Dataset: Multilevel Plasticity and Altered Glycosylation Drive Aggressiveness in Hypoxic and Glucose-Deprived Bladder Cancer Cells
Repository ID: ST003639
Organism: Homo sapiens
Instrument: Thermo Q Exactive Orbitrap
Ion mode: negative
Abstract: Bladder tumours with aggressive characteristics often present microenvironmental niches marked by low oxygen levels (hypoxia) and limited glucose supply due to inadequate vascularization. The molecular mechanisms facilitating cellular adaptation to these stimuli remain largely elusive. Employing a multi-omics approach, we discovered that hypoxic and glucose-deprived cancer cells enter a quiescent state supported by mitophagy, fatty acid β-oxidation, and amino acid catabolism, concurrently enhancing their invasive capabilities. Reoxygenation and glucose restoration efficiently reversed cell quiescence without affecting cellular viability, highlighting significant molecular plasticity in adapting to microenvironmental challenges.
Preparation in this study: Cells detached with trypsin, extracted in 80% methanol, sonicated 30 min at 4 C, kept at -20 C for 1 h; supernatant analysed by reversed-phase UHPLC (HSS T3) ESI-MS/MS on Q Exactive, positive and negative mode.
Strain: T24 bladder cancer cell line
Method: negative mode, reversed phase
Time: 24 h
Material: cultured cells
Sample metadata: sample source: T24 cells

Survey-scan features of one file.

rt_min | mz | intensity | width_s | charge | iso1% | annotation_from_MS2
13.91 | 143.9009 | 2.5e6 | 102 | - | - |
13.94 | 885.5529 | 8.3e5 | 186 | - | - |
13.96 | 134.8939 | 6.4e6 | 8 | - | - |
14.05 | 141.9231 | 4.3e6 | 29 | - | - |
14.07 | 146.9077 | 1.0e6 | 116 | - | - |
14.11 | 134.8939 | 6.0e6 | 9 | - | - |
14.18 | 158.9750 | 1.9e6 | 11 | - | - |
14.20 | 146.0102 | 8.7e6 | 13 | - | - |
14.20 | 125.9281 | 3.0e6 | 36 | - | - |
14.20 | 117.9278 | 9.3e5 | 228 | - | - |
14.20 | 124.9906 | 6.7e5 | 192 | - | - |
14.27 | 146.9077 | 1.0e6 | 7 | - | - |
14.34 | 144.9912 | 4.5e6 | 5 | - | - |
14.43 | 144.9912 | 4.6e6 | 16 | - | - |
14.49 | 125.9281 | 2.8e6 | 16 | - | - |
14.49 | 158.9750 | 1.9e6 | 16 | - | - |
14.49 | 139.0063 | 1.3e6 | 54 | - | - |
14.52 | 883.5380 | 1.4e6 | 63 | 1 | 52 | PI 38:5, C47H81O13P [M-H]-
14.76 | 146.0102 | 8.2e6 | 28 | - | - |
14.78 | 134.8939 | 5.5e6 | 23 | - | - |
14.99 | 158.9750 | 2.1e6 | 28 | - | - |
15.01 | 144.9912 | 4.3e6 | 17 | - | - |
15.01 | 125.9281 | 2.7e6 | 23 | - | - |
15.08 | 701.5155 | 6.7e5 | 186 | 1 | 44 |
15.10 | 776.5480 | 7.3e5 | 102 | 1 | 50 |
15.10 | 833.5222 | 7.0e5 | 48 | 1 | 51 | PI 34:2, C43H79O13P [M-H]-
15.10 | 727.5314 | 6.3e5 | 186 | 1 | 47 |
15.12 | 465.3058 | 1.5e6 | 24 | 1 | 33 |
15.25 | 146.9653 | 7.9e6 | 59 | - | - |
15.25 | 146.0102 | 7.8e6 | 9 | - | - |
15.25 | 134.8939 | 6.5e6 | 9 | - | - |
15.25 | 141.9231 | 3.7e6 | 9 | - | - |
15.25 | 135.9444 | 2.5e6 | 9 | - | - |
15.25 | 158.9750 | 2.1e6 | 5 | - | - |
15.28 | 116.9277 | 7.6e6 | 114 | - | - |
15.28 | 125.9281 | 2.8e6 | 21 | - | - |
15.28 | 139.0063 | 1.5e6 | 21 | - | - |
15.28 | 158.9113 | 1.2e6 | 106 | - | - |
15.28 | 160.9109 | 1.1e6 | 108 | - | - |
15.34 | 144.9912 | 3.3e6 | 13 | - | - |
15.37 | 154.0365 | 8.7e5 | 160 | - | - |
15.39 | 146.9653 | 1.0e7 | 12 | - | - |
15.39 | 134.8939 | 8.8e6 | 11 | - | - |
15.39 | 115.9199 | 4.5e6 | 227 | - | - |
15.39 | 141.9231 | 3.8e6 | 12 | - | - |
15.39 | 158.9750 | 2.5e6 | 11 | - | - |
15.50 | 248.9611 | 1.4e7 | 5 | - | - |
15.50 | 129.9750 | 5.1e6 | 5 | - | - |
15.50 | 114.9354 | 2.6e6 | 4 | - | - |
15.50 | 102.9559 | 1.7e6 | 7 | - | - |
15.50 | 116.9336 | 1.3e6 | 4 | - | - |
15.52 | 112.9847 | 5.0e7 | 5 | 1 | 2 |
15.52 | 158.9781 | 2.7e7 | 5 | 1 | 2 |
15.52 | 310.9320 | 1.7e7 | 5 | 1 | 5 |
15.52 | 146.9078 | 1.7e7 | 5 | - | - |
15.52 | 378.9196 | 1.4e7 | 4 | 1 | 7 |
15.52 | 226.9663 | 1.2e7 | 4 | 1 | 11 |
15.52 | 123.9013 | 8.3e6 | 6 | - | - |
15.52 | 148.9060 | 7.4e6 | 5 | - | - |
15.52 | 446.9073 | 6.8e6 | 4 | - | - |
15.52 | 508.8777 | 6.5e6 | 4 | - | - |
15.52 | 155.8736 | 6.2e6 | 5 | - | - |
15.52 | 294.9542 | 6.2e6 | 4 | 1 | 14 |
15.52 | 362.9422 | 6.1e6 | 4 | 1 | 17 |
15.52 | 178.8801 | 4.9e6 | 5 | - | - |
15.52 | 576.8655 | 4.4e6 | 4 | - | - |
15.52 | 393.8950 | 4.1e6 | 5 | - | - |
15.52 | 125.8992 | 3.9e6 | 5 | - | - |
15.52 | 157.8715 | 3.6e6 | 5 | - | - |
15.52 | 159.9787 | 3.3e6 | 6 | 1 | 11 |
15.52 | 424.9129 | 3.3e6 | 4 | 1 | 20 |
15.52 | 492.9006 | 2.4e6 | 4 | - | - |
15.52 | 180.8786 | 2.3e6 | 5 | - | - |
15.52 | 644.8532 | 2.2e6 | 4 | - | - |
15.52 | 130.9829 | 1.8e6 | 6 | 1 | 18 |
15.52 | 560.8881 | 1.6e6 | 4 | - | - |
15.52 | 127.8965 | 1.3e6 | 6 | - | - |
15.52 | 706.8240 | 1.1e6 | 4 | - | - |
15.52 | 136.0622 | 1.0e6 | 9 | - | - |
15.52 | 462.8803 | 9.5e5 | 6 | - | - |
15.52 | 159.8690 | 8.1e5 | 5 | - | - |
15.52 | 461.8830 | 7.3e5 | 4 | - | - |
15.52 | 342.7653 | 7.2e5 | 5 | - | - |
15.52 | 530.8682 | 7.2e5 | 4 | - | - |
15.54 | 174.9558 | 1.1e8 | 6 | 1 | 3 |
15.54 | 242.9441 | 3.1e7 | 6 | 1 | 4 |
15.54 | 304.9151 | 2.3e7 | 5 | 1 | 6 |
15.54 | 189.9314 | 1.6e7 | 7 | 1 | 2 |
15.54 | 319.8905 | 1.1e7 | 6 | - | - |
15.54 | 145.9411 | 1.1e7 | 7 | 1 | 2 |
15.54 | 288.9374 | 1.0e7 | 5 | 1 | 13 |
15.54 | 372.9027 | 8.7e6 | 5 | - | - |
15.54 | 440.8903 | 8.6e6 | 5 | - | - |
15.54 | 146.9605 | 7.4e6 | 6 | 1 | 2 |
15.54 | 257.9197 | 5.2e6 | 6 | 1 | 4 |
15.54 | 303.9130 | 3.9e6 | 5 | - | - |
15.54 | 387.8783 | 3.7e6 | 6 | - | - |
15.54 | 394.8919 | 3.5e6 | 9 | - | - |
15.54 | 356.9251 | 3.4e6 | 5 | 1 | 19 |
15.54 | 96.9591 | 3.3e6 | 7 | - | - |
15.54 | 502.8608 | 3.2e6 | 5 | - | - |
15.54 | 570.8485 | 3.2e6 | 5 | - | - |
15.54 | 325.9075 | 3.0e6 | 6 | - | - |
15.54 | 334.8661 | 2.6e6 | 5 | - | - |
15.54 | 109.0511 | 2.6e6 | 9 | - | - |
15.54 | 178.9488 | 2.6e6 | 6 | - | - |
15.54 | 434.8733 | 2.6e6 | 5 | - | - |
15.54 | 455.8660 | 2.3e6 | 5 | - | - |
15.54 | 101.9509 | 1.9e6 | 6 | - | - |
15.54 | 121.9123 | 1.8e6 | 5 | - | - |
15.54 | 517.8365 | 1.7e6 | 5 | - | - |
15.54 | 638.8362 | 1.5e6 | 5 | - | - |
15.54 | 586.8215 | 1.5e6 | 7 | - | - |
15.54 | 449.8490 | 1.4e6 | 5 | - | - |
15.54 | 486.8834 | 1.4e6 | 5 | - | - |
15.54 | 585.8243 | 1.4e6 | 5 | - | - |
15.54 | 524.8505 | 1.4e6 | 7 | 1 | 13 |
15.54 | 275.9178 | 1.3e6 | 5 | - | - |
15.54 | 523.8534 | 1.3e6 | 5 | - | - |
15.54 | 102.9224 | 1.2e6 | 6 | - | - |
15.54 | 554.8712 | 1.2e6 | 5 | - | - |
15.54 | 418.8960 | 1.1e6 | 5 | - | - |
15.54 | 182.0681 | 1.1e6 | 9 | - | - |
15.54 | 308.9079 | 1.1e6 | 5 | - | - |
15.54 | 89.9400 | 8.5e5 | 4 | - | - |
15.54 | 654.8095 | 7.7e5 | 5 | - | - |
15.54 | 490.8387 | 6.8e5 | 7 | - | - |
15.54 | 118.9654 | 6.8e5 | 6 | - | - |
15.54 | 246.9370 | 6.6e5 | 5 | - | - |
15.54 | 439.8883 | 6.6e5 | 6 | - | - |
15.54 | 305.9107 | 6.5e5 | 6 | - | - |
15.54 | 653.8122 | 6.3e5 | 4 | - | - |
15.56 | 320.8873 | 1.0e7 | 9 | 1 | 6 |
15.56 | 307.8679 | 4.4e6 | 9 | - | - |
15.56 | 388.8751 | 3.8e6 | 7 | 1 | 8 |
15.56 | 276.9146 | 2.5e6 | 10 | 1 | 18 |
15.56 | 98.9058 | 2.4e6 | 7 | - | - |
15.56 | 456.8629 | 2.4e6 | 9 | 1 | 10 |
15.56 | 335.8630 | 2.4e6 | 7 | - | - |
15.56 | 155.0264 | 2.0e6 | 12 | 1 | 10 |
15.56 | 518.8335 | 1.4e6 | 6 | - | - |
15.56 | 450.8457 | 1.4e6 | 6 | - | - |
15.56 | 306.8702 | 1.3e6 | 9 | - | - |
15.56 | 144.9427 | 1.2e6 | 11 | - | - |
15.56 | 100.9040 | 1.0e6 | 6 | - | - |
15.56 | 154.9323 | 1.0e6 | 5 | - | - |
15.56 | 198.9227 | 9.4e5 | 5 | - | - |
15.56 | 471.8383 | 8.9e5 | 6 | - | - |
15.56 | 336.8595 | 8.5e5 | 7 | - | - |
15.56 | 360.8802 | 8.1e5 | 7 | - | - |
15.56 | 318.8922 | 7.2e5 | 6 | - | - |
15.56 | 110.9421 | 6.3e5 | 5 | - | - |
15.56 | 206.9506 | 6.3e5 | 6 | - | - |
15.56 | 465.8212 | 6.2e5 | 10 | - | - |
15.56 | 316.8590 | 6.1e5 | 6 | - | - |
15.56 | 144.9034 | 6.1e5 | 5 | - | - |
15.56 | 156.9292 | 6.0e5 | 5 | - | - |
15.58 | 190.9283 | 2.5e7 | 10 | 1 | 3 |
15.58 | 146.9380 | 1.8e7 | 11 | 1 | 2 |
15.58 | 258.9167 | 4.2e6 | 9 | 1 | 5 |
15.58 | 102.9478 | 3.5e6 | 11 | - | - |
15.58 | 326.9044 | 2.9e6 | 10 | 1 | 7 |
15.58 | 143.1071 | 1.7e6 | 12 | - | - |
15.58 | 126.9785 | 1.6e6 | 6 | - | - |
15.58 | 188.9330 | 1.5e6 | 10 | - | - |
15.58 | 233.9618 | 1.0e6 | 7 | - | - |
15.58 | 171.1388 | 9.7e5 | 23 | 1 | 12 |
15.58 | 150.9623 | 8.0e5 | 6 | - | - |
15.58 | 235.9596 | 7.8e5 | 6 | - | - |
15.58 | 534.8060 | 6.6e5 | 9 | - | - |
15.60 | 472.8351 | 9.7e5 | 9 | - | - |
15.62 | 152.9780 | 3.7e7 | 6 | 1 | 2 |
15.62 | 308.8649 | 4.2e6 | 16 | 1 | 6 |
15.62 | 230.9564 | 3.5e6 | 6 | - | - |
15.62 | 108.9878 | 1.5e6 | 6 | - | - |
15.62 | 148.9667 | 1.2e6 | 10 | - | - |
15.62 | 124.9829 | 1.1e6 | 8 | - | - |
15.62 | 203.9368 | 7.7e5 | 13 | - | - |
15.62 | 136.9829 | 7.5e5 | 8 | - | - |
15.62 | 250.8590 | 6.6e5 | 10 | - | - |
15.62 | 466.8178 | 6.4e5 | 15 | - | - |
15.66 | 178.9775 | 1.8e8 | 8 | 1 | 3 |
15.66 | 206.9728 | 2.0e7 | 15 | 1 | 5 |
15.66 | 134.8647 | 8.8e6 | 9 | - | - |
15.66 | 132.8671 | 8.6e6 | 15 | - | - |
15.66 | 134.9873 | 4.5e6 | 19 | - | - |
15.66 | 136.8624 | 2.4e6 | 15 | - | - |
15.66 | 182.9668 | 1.1e6 | 10 | - | - |
15.66 | 191.9893 | 7.8e5 | 13 | - | - |
15.68 | 150.9823 | 6.0e7 | 21 | 1 | 2 |
15.68 | 228.9606 | 1.3e7 | 18 | 1 | 1 |
15.68 | 210.9622 | 4.0e6 | 11 | - | - |
15.68 | 106.9921 | 3.1e6 | 18 | - | - |
15.68 | 256.9559 | 3.0e6 | 19 | - | - |
15.68 | 252.9466 | 2.2e6 | 15 | - | - |
15.68 | 306.9456 | 1.9e6 | 9 | - | - |
15.68 | 122.9872 | 1.5e6 | 11 | - | - |
15.68 | 182.9545 | 1.5e6 | 17 | - | - |
15.68 | 238.9575 | 1.4e6 | 17 | - | - |
15.68 | 318.8965 | 1.3e6 | 10 | - | - |
